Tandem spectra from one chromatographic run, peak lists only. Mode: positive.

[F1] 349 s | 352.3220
+++ [above 40% of base peak]	102.0888,140.0337,169.0518,283.0930,310.3017,311.0309,321.9036,336.3303,341.3848
++ [10-40%]	124.0074,125.0728,174.1296,293.6848,294.9141

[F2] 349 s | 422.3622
+++ [above 40% of base peak]	313.2341,357.3523,422.3611
++ [10-40%]	127.0940,139.0469,143.0531,212.2005,225.9647,270.9609,272.2983,366.1957,375.8423,387.2407,419.3908

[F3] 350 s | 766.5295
+++ [above 40% of base peak]	437.1915
++ [10-40%]	352.3141,437.2503,438.1943
+ [below 10%]	353.3246,353.3615,356.3568,374.7746,438.2638,439.1982,440.1967,499.1535,622.2131,641.7127

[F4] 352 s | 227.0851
+++ [above 40% of base peak]	92.9616,184.9668,187.1182,198.0277
++ [10-40%]	61.0250,97.0675,107.0858,151.0375,156.1149,156.9697,174.9852,178.9466,193.0493,194.9914

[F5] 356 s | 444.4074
+++ [above 40% of base peak]	338.3412,382.3665,442.3799,444.4034
++ [10-40%]	173.1047,200.0709,213.0559,237.1458,237.2939,241.1207,292.0032,336.3575,383.3683,441.3655

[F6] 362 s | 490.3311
+++ [above 40% of base peak]	104.1050,184.0710,431.2534,432.2527
++ [10-40%]	143.0625,229.1840,325.2757,336.8830,347.2490,375.8921,382.3645,426.3848,476.3008,488.4259

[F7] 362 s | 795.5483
+++ [above 40% of base peak]	795.5467
++ [10-40%]	105.1091,184.0727,190.9112,251.2091,378.3291,379.3390,396.3345,437.1940,437.2296,438.1924,457.2865,690.6483,793.5041

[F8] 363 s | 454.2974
+++ [above 40% of base peak]	196.0735,313.2742,314.2755
++ [10-40%]	140.0478,153.1572,197.0945,216.9552,258.2467,275.2535,281.1920,306.9786,323.1537,367.8685,398.3350

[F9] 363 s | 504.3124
+++ [above 40% of base peak]	104.1071,146.9836,184.0731,443.2519,444.2578,445.2323,446.2361
++ [10-40%]	107.9481,200.2055,328.1247,356.3516,363.2860,431.2555,445.2999

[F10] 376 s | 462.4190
+++ [above 40% of base peak]	356.3517,462.4155
++ [10-40%]	176.9924,357.3585,400.3783
+ [below 10%]	236.1506,268.3025,311.2870,312.3255,396.2556,401.3721,402.3937,417.2341,419.2629

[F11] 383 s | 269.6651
+++ [above 40% of base peak]	104.1064,112.9936,118.9223,121.0968,141.0714,150.0498,154.9414,182.9740,184.0739,202.1473,210.9640,224.9138,226.9377,240.0538

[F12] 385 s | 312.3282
+++ [above 40% of base peak]	184.0757,294.3161,295.3140,312.3241
++ [10-40%]	136.9312,176.9518,176.9783,180.9588,181.0390,201.0794,219.0886,237.8704,294.9131,309.2864

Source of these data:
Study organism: Bryozoan and Tunicates
Mass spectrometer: maXis
Preparation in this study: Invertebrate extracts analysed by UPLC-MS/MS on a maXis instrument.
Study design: Extracts of bryozoan and tunicate invertebrates from a reef were profiled by UPLC-MS/MS for molecular networking.
Method: UPLC-MS/MS, maXis
Material: invertebrate extract (bryozoan or tunicate)
Study: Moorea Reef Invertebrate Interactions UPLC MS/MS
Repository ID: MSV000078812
